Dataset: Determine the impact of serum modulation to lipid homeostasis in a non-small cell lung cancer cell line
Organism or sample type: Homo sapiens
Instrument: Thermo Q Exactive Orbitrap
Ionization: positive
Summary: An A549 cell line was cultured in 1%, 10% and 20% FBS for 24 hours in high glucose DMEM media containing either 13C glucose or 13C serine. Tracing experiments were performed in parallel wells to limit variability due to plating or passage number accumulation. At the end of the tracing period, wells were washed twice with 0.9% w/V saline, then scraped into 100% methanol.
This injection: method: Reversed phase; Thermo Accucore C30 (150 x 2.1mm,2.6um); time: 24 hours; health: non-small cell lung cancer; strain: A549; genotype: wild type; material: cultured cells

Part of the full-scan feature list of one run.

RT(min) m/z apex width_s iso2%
26.91 957.956 1.2e5 15 98
26.93 951.936 2.1e5 18 -
26.93 953.942 1.8e5 18 -
26.93 955.949 1.5e5 19 -
26.94 720.664 5.8e5 8 64
26.96 952.939 1.3e5 17 -
26.97 941.902 1.9e5 17 -
26.99 949.929 2.3e5 17 -
26.99 948.926 1.6e5 19 -
27.00 939.896 2.7e5 14 -
27.00 937.890 2.3e5 13 -
27.01 943.909 1.5e5 19 -
27.02 945.915 2.1e5 18 108
27.03 746.680 2.7e5 8 92
27.03 1293.217 2.6e5 8 64
27.04 934.879 1.4e5 15 -
27.05 1277.234 3.0e5 6 81
27.06 647.573 5.4e5 8 -
27.06 652.651 3.0e5 7 72
27.06 650.645 2.6e5 8 -
27.06 1272.156 2.4e5 7 48
27.07 1275.228 2.5e5 6 -
27.07 594.160 2.4e5 509 -
27.07 648.638 1.7e5 8 -
27.07 749.690 1.2e5 7 -
27.08 1273.220 1.7e5 6 -
27.10 921.907 1.2e5 10 -
27.11 908.864 7.8e5 10 19
27.11 776.709 3.6e5 8 24
27.13 772.696 6.7e5 8 88
27.13 923.914 1.1e5 10 109
27.28 656.633 3.3e5 8 -
27.31 682.649 3.1e5 9 31
27.34 800.718 1.5e5 8 -
27.34 802.725 1.1e5 8 -
27.36 798.712 1.3e5 8 -
27.47 1071.971 1.3e5 8 64
27.48 1066.954 1.3e5 8 -
27.50 1067.958 2.0e5 8 74
27.51 1065.952 1.6e5 8 -
27.56 1014.941 2.2e5 9 55
27.57 1019.958 3.4e5 9 78
27.58 1023.971 2.2e5 9 56
27.59 656.633 1.4e5 8 -
27.59 1017.952 3.2e5 10 -
27.60 1022.967 1.7e5 11 -
27.63 1005.982 3.2e5 8 75
27.63 998.960 2.5e5 9 -
27.63 922.878 1.6e5 8 -
27.64 993.943 4.5e5 17 85
27.64 992.939 3.2e5 10 -
27.65 1009.995 1.4e5 12 91
27.66 1003.976 3.6e5 9 -
27.66 999.962 3.4e5 9 103
27.66 988.926 2.7e5 9 -
27.67 991.936 4.0e5 17 -
27.67 997.956 3.4e5 10 -
27.69 696.758 1.4e5 28 -
27.83 369.351 1.0e6 10 -
27.84 701.620 1.3e5 8 -
27.84 724.686 1.2e5 9 -
27.87 722.680 1.3e5 9 -
27.90 748.696 2.1e5 8 103
27.91 981.974 2.5e5 12 89
27.91 970.937 1.8e5 12 -
27.91 985.987 1.6e5 13 86
27.91 965.921 2.8e5 10 100
27.91 971.940 2.5e5 10 -
27.91 752.709 1.2e5 9 -
27.92 977.961 3.2e5 12 107
27.92 973.946 2.8e5 10 109
27.92 962.911 1.6e5 12 64
27.93 969.933 2.9e5 10 -
27.94 984.984 1.2e5 21 -
27.95 774.711 1.7e5 9 -
27.98 776.718 1.5e5 9 62
27.98 775.715 1.1e5 10 -
28.04 936.894 2.7e5 12 23
28.04 953.952 1.3e5 9 94
28.05 800.727 1.2e5 7 -
28.06 949.938 1.3e5 10 109
28.12 670.649 8.9e5 8 22
28.13 369.351 1.1e6 8 -
28.14 675.604 1.5e5 8 -
28.31 329.210 1.4e5 565 -
28.36 694.688 1.3e5 407 -
28.39 332.119 1.7e5 527 -
28.40 554.176 7.7e5 943 -
28.52 355.368 1.4e5 460 -
28.56 1228.298 1.1e5 157 -
28.56 724.790 1.3e5 28 -
28.59 621.599 2.2e5 642 -
28.59 343.105 1.4e5 655 -
28.59 750.712 1.1e5 7 109
28.69 1022.977 2.4e5 9 -
28.69 1016.956 1.8e5 9 56
28.70 1027.993 1.8e5 9 68
28.71 1023.980 2.7e5 8 81
28.72 1021.973 3.2e5 9 -
28.72 1019.966 2.6e5 9 -
28.72 1026.990 1.4e5 8 -
28.72 1032.006 1.3e5 9 -
28.72 1034.014 1.1e5 11 102
28.74 311.164 1.2e5 431 -
28.78 995.958 3.6e5 10 100
28.78 1003.985 3.0e5 9 -
28.78 1014.019 1.6e5 9 88
28.79 999.972 3.1e5 9 105
28.79 1010.005 3.0e5 9 91
28.79 993.952 2.9e5 10 -
28.79 990.941 2.2e5 9 52
28.80 725.699 1.4e5 8 -
28.81 369.351 3.8e5 9 -
28.81 1005.992 3.4e5 10 98
28.82 726.702 2.9e5 8 53
28.83 724.696 2.5e5 9 -
28.86 1100.274 1.3e5 429 -
28.87 776.727 2.3e5 9 58
28.88 283.169 1.1e5 529 -
28.92 964.926 1.9e5 9 28
28.92 975.963 1.4e5 6 100
28.93 979.977 1.7e5 8 107
28.93 983.989 1.6e5 9 85
28.93 988.002 1.4e5 8 89
28.94 972.249 1.6e5 491 -
28.94 547.531 1.2e5 447 -
29.08 301.179 1.2e5 565 -
29.08 253.195 1.1e5 513 -
29.09 546.528 2.9e5 453 -
29.10 464.212 4.8e5 970 -
29.10 271.205 1.6e5 421 -
29.11 574.558 2.2e5 480 -
29.16 1250.301 1.2e5 338 -
29.19 602.589 1.8e5 429 -
29.22 341.304 1.1e5 541 -
29.33 287.079 2.2e5 582 -
29.33 292.133 1.7e5 556 -
29.37 269.153 1.5e5 438 -
29.39 315.195 2.1e5 604 -
29.42 532.438 1.2e5 548 -
29.43 463.130 3.0e5 918 -
29.43 1314.312 1.2e5 309 -
29.44 394.196 1.2e5 352 -
29.45 555.176 3.2e5 911 -
29.45 501.382 1.6e5 939 -
29.45 583.566 1.2e5 546 -
29.46 342.107 1.8e5 616 -
29.49 236.113 6.8e5 925 -
29.50 297.082 6.5e5 909 -
29.51 537.535 1.3e5 552 -
29.53 630.621 1.4e5 385 -
29.54 369.351 1.4e5 9 -
29.56 778.743 2.3e5 8 -
29.57 780.749 1.7e5 8 76
29.59 779.746 1.4e5 9 -
29.59 993.065 1.2e5 268 -
29.63 780.211 2.0e5 530 -
29.66 415.127 2.5e5 930 -
29.66 1023.989 1.4e5 10 82
29.66 397.237 1.2e5 555 -
29.68 1028.004 1.1e5 10 -
29.72 716.199 2.0e5 532 -
29.72 406.138 1.8e5 854 -
29.82 752.727 7.5e5 8 57
29.82 369.351 5.4e5 8 -
29.82 756.740 3.0e5 8 51
29.82 380.241 2.0e5 481 -
29.87 468.389 1.3e5 609 -
29.92 339.345 6.6e5 865 -
29.92 373.098 1.8e5 898 -
29.92 356.068 1.4e5 653 -
29.98 991.050 1.1e5 298 -
30.00 227.022 1.6e5 682 -
30.05 483.459 2.6e5 357 -
30.06 223.063 9.7e5 901 -
30.08 344.225 1.4e5 452 -
30.12 1036.261 1.4e5 524 -
30.20 844.224 2.0e5 526 -
30.21 518.496 2.1e5 403 -
30.21 224.063 1.5e5 562 -
30.22 269.069 1.3e5 562 -
30.24 1049.127 1.2e5 137 -
30.28 287.200 1.3e5 442 -
30.29 622.306 7.0e5 981 -
30.33 267.171 2.2e5 950 -
30.34 480.157 4.3e5 936 -
30.34 493.480 1.2e5 300 -
30.36 310.143 1.8e5 513 -
30.36 588.176 1.1e5 41 -
30.40 525.470 1.1e5 345 -
30.46 379.237 7.1e5 811 -
30.54 209.081 1.7e5 878 -
30.58 232.075 3.2e5 570 -
30.60 482.447 1.9e5 498 -
30.61 303.143 3.2e5 908 -
30.64 604.347 1.2e5 524 -
30.65 279.159 3.0e5 918 -
30.71 235.119 1.8e5 616 -
30.73 389.111 3.8e5 908 -
30.74 266.159 2.7e5 907 -
30.74 527.504 1.2e5 545 -
30.80 371.101 1.0e6 930 -
30.85 381.297 1.2e5 370 -
30.89 780.759 3.3e5 10 103
30.92 784.771 2.3e5 10 67
30.92 338.217 1.7e5 942 -
30.93 369.351 3.1e5 10 -
30.93 539.522 2.2e5 349 -
30.93 1047.112 1.1e5 117 -
30.97 250.086 2.5e5 816 -
31.10 1378.324 1.2e5 266 -
31.11 371.326 1.7e5 423 -
31.11 289.058 1.2e5 453 -
31.12 623.310 2.1e5 837 -
31.22 313.179 1.2e5 428 -
31.31 556.172 2.0e5 839 -
31.44 394.196 1.1e5 215 -
31.49 1019.081 1.1e5 320 -
31.50 369.351 1.3e5 9 -
31.58 665.460 1.1e5 298 -
31.62 388.393 1.5e5 909 -
31.67 285.100 2.5e5 731 -
31.69 322.174 1.4e5 27 -
31.72 269.189 1.5e5 614 -
31.73 281.051 2.2e5 831 -
31.73 467.428 1.6e5 855 -
31.73 298.081 1.2e5 539 -
31.76 271.169 4.3e5 832 -
31.77 225.043 6.1e5 857 -
31.77 567.554 1.3e5 299 -
31.85 1021.096 1.1e5 248 -
32.04 612.163 1.4e5 890 -
32.06 357.146 1.4e5 401 -
32.17 524.270 8.4e5 982 -
32.17 372.100 2.2e5 854 -
32.17 733.549 1.5e5 333 -
32.43 299.061 5.2e5 901 -
32.43 908.235 1.4e5 369 -
32.50 417.227 4.9e5 930 -
32.51 551.270 5.1e5 981 -
32.60 371.162 1.5e5 581 -
32.60 481.156 1.3e5 613 -
32.77 299.200 2.4e5 423 -
32.78 283.121 2.0e5 590 -
32.85 445.120 2.6e5 954 -
32.85 477.464 1.2e5 394 -
32.86 512.416 1.2e5 873 -
32.94 541.290 1.2e5 94 -
33.10 341.108 1.1e6 904 -
33.20 511.490 3.2e5 369 -
33.23 579.514 1.6e5 434 -
33.28 652.186 1.6e5 446 -
33.29 249.133 1.6e5 829 -
33.32 285.184 2.4e5 650 -
33.39 393.194 9.6e5 953 -
33.40 470.259 1.3e5 102 -
33.43 223.096 2.2e5 616 -
33.51 523.452 1.8e5 360 -
33.61 551.483 2.3e5 439 -
33.61 587.273 2.2e5 973 -
33.67 586.270 7.3e5 975 -
33.75 360.323 3.9e5 266 -
33.81 338.144 1.7e5 660 -
34.01 203.052 1.7e5 52 -
34.02 254.161 3.0e5 111 -
34.11 1143.204 1.1e5 93 -
34.11 685.435 1.1e5 126 -
34.21 337.074 2.4e5 97 -
34.21 384.193 1.8e5 91 -
34.25 329.156 1.2e5 68 -
34.27 630.331 1.5e5 40 -
34.38 240.109 8.2e5 65 -
34.43 262.091 2.1e5 59 -
34.45 241.101 4.4e5 59 -
34.45 299.043 2.4e5 65 -
34.46 284.073 1.7e5 66 -
34.48 393.297 1.7e5 67 -
34.50 351.057 1.5e5 46 -
34.51 277.061 1.3e5 54 -
34.55 343.208 1.1e5 54 -
34.56 271.115 2.1e5 79 -
34.56 519.241 1.6e5 36 -
34.56 591.224 1.5e5 73 -
34.57 365.105 7.8e5 53 -
34.57 425.214 1.2e5 82 -
34.57 485.112 1.2e5 56 -
34.58 343.136 1.2e5 95 -
34.63 575.256 2.5e5 54 -
34.65 411.093 2.5e5 69 -
34.65 389.250 1.4e5 55 -
34.65 256.104 1.3e5 58 -
34.69 299.064 1.2e5 37 -
34.70 277.082 3.6e5 54 -
34.71 419.044 1.4e5 42 -
34.74 216.922 1.8e5 45 -
34.75 427.067 1.6e5 33 -
34.75 217.104 1.4e5 74 -
34.76 294.938 1.3e5 29 -
34.77 242.925 1.2e5 18 -
34.80 645.272 3.2e5 64 -
34.82 430.913 2.8e5 22 -
34.82 258.110 2.4e5 8 -
34.83 420.884 1.5e5 30 -
34.84 498.901 1.6e5 25 -
34.85 226.951 6.7e5 30 -
34.85 341.099 5.9e5 56 -
34.85 326.128 5.8e5 66 -
34.85 413.120 2.7e5 56 -
34.85 362.926 2.2e5 24 -
34.85 352.897 1.1e5 37 -
35.47 220.039 1.5e5 3 -
35.72 220.039 1.4e5 3 -
35.73 220.191 2.8e5 8 -
35.74 218.175 1.3e5 9 -
35.90 218.175 1.3e5 3 -
